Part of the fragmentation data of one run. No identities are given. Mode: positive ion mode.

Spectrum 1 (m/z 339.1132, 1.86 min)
  337.107 / 100
  105.034 / 29
  163.075 / 11
  339.115 / 7
  197.013 / 5

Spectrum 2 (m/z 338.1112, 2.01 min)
  338.113 / 100
  217.042 / 67
  235.050 / 58
  105.035 / 30
  285.068 / 27
  261.033 / 26

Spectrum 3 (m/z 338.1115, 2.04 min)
  338.110 / 100
  217.040 / 57
  235.052 / 33
  197.013 / 24
  267.058 / 20
  137.061 / 19
  285.064 / 17
  305.063 / 17

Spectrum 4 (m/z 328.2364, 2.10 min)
  149.061 / 100
  105.035 / 40
  89.059 / 10
  217.040 / 6

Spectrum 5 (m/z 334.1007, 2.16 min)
  149.061 / 100
  105.034 / 28
  150.064 / 11
  215.026 / 4

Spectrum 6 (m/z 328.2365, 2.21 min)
  149.060 / 100
  105.034 / 27
  221.075 / 22
  203.062 / 16
  133.087 / 9
  89.061 / 8
  185.052 / 6
  169.086 / 5
  137.061 / 5
  177.112 / 5
  283.177 / 4

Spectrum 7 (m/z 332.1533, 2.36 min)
  149.061 / 100
  105.035 / 26
  150.064 / 12
  167.071 / 11
  137.062 / 9

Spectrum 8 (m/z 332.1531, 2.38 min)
  149.061 / 100
  105.034 / 23
  167.072 / 12
  150.063 / 9
  137.061 / 7

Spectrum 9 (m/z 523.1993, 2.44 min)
  337.109 / 100
  338.112 / 25
  209.081 / 16
  210.087 / 3
  261.066 / 3
  339.115 / 3
  149.062 / 2
  267.123 / 2

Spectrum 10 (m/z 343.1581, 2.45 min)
  105.034 / 100
  163.078 / 84
  164.080 / 12
  106.037 / 11
  181.052 / 5
  153.057 / 4
  185.084 / 4
  170.058 / 3
  95.049 / 2
  140.048 / 2
  151.040 / 2

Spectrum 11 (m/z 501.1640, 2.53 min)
  501.164 / 100
  185.083 / 14
  317.087 / 4
  268.072 / 3
  186.087 / 2
  403.101 / 2
  313.069 / 2
  471.115 / 2
  153.058 / 2
  170.061 / 2
  169.050 / 1
  189.008 / 1
  301.067 / 1
  259.068 / 1
  343.074 / 1
  154.066 / 1
  187.087 / 1
  219.020 / 1
  411.132 / 1
  325.071 / 1
  369.124 / 1
  209.085 / 1
  232.061 / 1
  203.030 / 1
  206.057 / 1
  177.008 / 1
  286.037 / 1
  87.045 / 1

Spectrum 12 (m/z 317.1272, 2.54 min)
  149.061 / 100
  105.035 / 35
  197.083 / 24
  182.060 / 23
  194.060 / 20
  178.065 / 10
  167.073 / 10
  209.085 / 9
  150.065 / 8
  195.066 / 5
  181.087 / 5
  170.058 / 4
  235.099 / 4
  192.080 / 4
  153.056 / 4
  263.091 / 3
  152.048 / 3
  185.082 / 3
  106.039 / 3
  166.064 / 3
  204.080 / 3
  220.077 / 3
  183.066 / 3
  198.086 / 3
  179.034 / 3
  227.093 / 2
  219.068 / 2
  139.079 / 2

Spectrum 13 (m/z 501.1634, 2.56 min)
  501.164 / 100
  185.084 / 13
  317.088 / 6
  153.057 / 3
  283.155 / 3
  403.102 / 2
  241.146 / 2
  471.117 / 2
  301.065 / 1
  186.088 / 1
  237.034 / 1
  411.136 / 1
  251.127 / 1
  206.058 / 1
  201.011 / 1
  259.073 / 1
  227.092 / 1
  169.053 / 1
  219.021 / 1
  154.065 / 1
  313.061 / 1

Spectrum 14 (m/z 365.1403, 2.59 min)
  363.166 / 100
  365.141 / 57
  347.170 / 20
  105.034 / 8
  291.043 / 6
  243.104 / 6
  319.146 / 5

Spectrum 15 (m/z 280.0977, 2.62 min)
  124.088 / 100
  204.047 / 62
  108.045 / 59
  156.013 / 52
  92.050 / 34
  213.116 / 19
  186.036 / 13
  125.091 / 8
  122.072 / 7
  205.049 / 6
  110.061 / 5
  109.049 / 5
  157.016 / 5
  95.061 / 4
  93.055 / 4
  123.080 / 3
  206.043 / 3
  214.119 / 2
  280.097 / 2

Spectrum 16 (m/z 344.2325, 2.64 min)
  89.060 / 100
  133.087 / 82
  163.078 / 51
  105.035 / 47
  177.115 / 18
  327.204 / 7
  134.090 / 6
  90.066 / 6
  87.045 / 5
  164.077 / 4
  106.037 / 4
  221.139 / 3
  239.151 / 3
  123.044 / 3
  328.206 / 3
  181.046 / 3
  283.176 / 3
  301.079 / 2
  185.086 / 2

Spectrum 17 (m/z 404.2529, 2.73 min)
  123.081 / 100
  207.139 / 85
  129.057 / 74
  347.170 / 60
  105.035 / 50
  89.062 / 47
  163.078 / 46
  391.195 / 44
  233.078 / 40
  151.073 / 39
  87.047 / 37
  345.193 / 33
  95.087 / 27
  149.097 / 27
  285.068 / 25

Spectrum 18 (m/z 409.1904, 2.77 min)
  409.190 / 100
  391.197 / 47
  407.191 / 11
  392.201 / 10
  149.061 / 5
  139.043 / 4
  149.098 / 4
  259.076 / 4

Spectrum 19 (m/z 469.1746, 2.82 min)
  234.091 / 100
  167.073 / 69
  259.083 / 53
  181.053 / 52
  195.105 / 44
  213.111 / 36
  232.073 / 33
  155.073 / 31
  212.122 / 31
  283.159 / 30
  441.174 / 30
  469.174 / 30
  149.062 / 24
  235.094 / 23
  163.075 / 20
  185.045 / 18
  156.078 / 17
  96.016 / 16
  201.039 / 16
  105.035 / 16
  466.234 / 16
  137.061 / 15
  211.095 / 15
  215.022 / 15
  277.105 / 15

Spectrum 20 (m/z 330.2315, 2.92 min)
  149.062 / 100
  105.035 / 27
  116.108 / 17
  150.065 / 6
  123.120 / 4
  142.126 / 2
  330.233 / 2

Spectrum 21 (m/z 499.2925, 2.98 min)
  497.262 / 100
  479.252 / 57
  453.205 / 43
  137.062 / 34
  456.285 / 33
  271.099 / 23
  277.101 / 15
  251.084 / 14
  480.258 / 12
  409.179 / 10
  323.154 / 9
  454.208 / 9
  231.061 / 9
  249.067 / 8
  457.292 / 8
  233.069 / 6
  365.150 / 5
  86.062 / 5
  259.083 / 5
  252.081 / 5
  207.056 / 5
  211.080 / 5
  138.061 / 4
  272.106 / 4
  283.150 / 4
  281.138 / 4
  481.253 / 4
  195.102 / 4

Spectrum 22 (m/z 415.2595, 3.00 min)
  89.061 / 100
  133.087 / 67
  202.110 / 28
  177.116 / 15
  145.052 / 7
  249.067 / 6
  239.130 / 6
  90.065 / 6
  241.106 / 5
  134.093 / 5
  87.044 / 5
  123.118 / 4
  239.071 / 4
  216.128 / 4
  115.040 / 3
  355.136 / 2
  178.118 / 2
  81.072 / 2
  159.067 / 2
  131.069 / 2
  149.064 / 2
  228.125 / 2
  231.056 / 2

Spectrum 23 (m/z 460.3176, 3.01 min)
  305.095 / 100
  249.069 / 59
  287.084 / 46
  231.057 / 29
  247.089 / 28
  306.098 / 12
  213.046 / 11
  229.078 / 9
  458.188 / 8
  133.088 / 8
  89.059 / 6
  283.156 / 6
  232.063 / 5
  203.079 / 5
  415.260 / 5
  177.114 / 4
  250.072 / 4
  157.091 / 3
  211.070 / 3
  440.192 / 3
  288.086 / 3
  195.037 / 3
  442.191 / 3
  175.097 / 2
  267.079 / 2
  251.068 / 2
  307.095 / 2
  289.067 / 2

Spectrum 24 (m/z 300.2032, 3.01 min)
  231.057 / 100
  249.067 / 62
  202.111 / 60
  102.092 / 57
  213.046 / 44
  123.118 / 38
  145.050 / 22
  216.128 / 16
  195.037 / 14
  81.072 / 13
  159.068 / 12
  99.046 / 11
  193.141 / 9
  193.043 / 8
  84.081 / 8
  203.113 / 7
  298.177 / 7
  151.076 / 7
  232.061 / 6
  250.075 / 6
  105.038 / 6
  125.061 / 6
  124.124 / 5
  115.042 / 5
  161.102 / 5
  128.109 / 5
  151.044 / 4
  95.086 / 4

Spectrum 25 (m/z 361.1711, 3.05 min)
  163.077 / 100
  105.034 / 41
  167.074 / 18
  161.062 / 11
  193.088 / 10
  164.083 / 8
  189.093 / 7
  137.061 / 6
  215.026 / 4
  149.059 / 4
  249.065 / 4
  233.069 / 4
  194.093 / 4
  161.100 / 4
  149.027 / 3
  359.172 / 3
  181.090 / 3
  177.078 / 3
  207.103 / 3

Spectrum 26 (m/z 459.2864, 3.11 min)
  89.061 / 100
  133.088 / 86
  177.115 / 23
  134.092 / 6
  90.065 / 5
  87.045 / 4
  221.141 / 3
  149.061 / 3
  131.071 / 3
  459.285 / 3
  107.073 / 3
  249.118 / 2

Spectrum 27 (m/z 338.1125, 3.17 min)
  338.109 / 100
  167.072 / 83
  98.975 / 49
  181.052 / 41
  137.064 / 39
  189.095 / 35
  107.054 / 31
  159.080 / 29
  105.035 / 27
  323.200 / 27
  158.997 / 26
  107.087 / 25
  218.097 / 25
  279.121 / 25

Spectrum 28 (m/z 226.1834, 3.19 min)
  98.061 / 100
  116.071 / 35
  87.046 / 26
  123.084 / 19
  70.067 / 19
  226.182 / 17
  119.085 / 11
  151.115 / 10
  105.069 / 9
  95.087 / 9
  147.085 / 7
  99.063 / 7
  133.104 / 7
  105.035 / 7
  161.100 / 6
  109.065 / 6
  95.051 / 6
  91.055 / 5
  107.088 / 5

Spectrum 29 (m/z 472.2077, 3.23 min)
  472.208 / 100
  454.196 / 47
  455.201 / 13
  408.246 / 6
  171.093 / 4
  158.087 / 4
  426.199 / 4
  390.235 / 4
  225.107 / 3
  456.195 / 3
  239.133 / 2
  157.079 / 2
  267.157 / 2
  427.203 / 1
  391.238 / 1
  470.202 / 1
  185.111 / 1
  362.237 / 1
  172.102 / 1
  279.144 / 1
  181.052 / 1
  469.253 / 1
  103.042 / 1

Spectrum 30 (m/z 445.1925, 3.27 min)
  151.042 / 100
  247.138 / 52
  275.132 / 46
  123.047 / 41
  303.090 / 38
  293.143 / 30
  153.058 / 21
  285.076 / 15
  139.041 / 13
  177.058 / 13
  181.051 / 12
  249.115 / 10
  163.042 / 10
  248.141 / 10
  276.134 / 9
  257.120 / 9
  189.055 / 8
  179.072 / 8
  443.228 / 8
  443.343 / 8
  219.103 / 7
  304.090 / 7
  409.173 / 7
  147.046 / 7
  293.102 / 7
  165.057 / 6
  173.063 / 6
  149.060 / 6

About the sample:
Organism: Homo sapiens
Mass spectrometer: maXis
Preparation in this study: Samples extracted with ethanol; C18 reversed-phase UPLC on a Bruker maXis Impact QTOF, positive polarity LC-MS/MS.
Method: C18 RP-UPLC maXis Impact positive mode
Material: oral cavity swab
Clinical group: healthy late preterm infant
Accession: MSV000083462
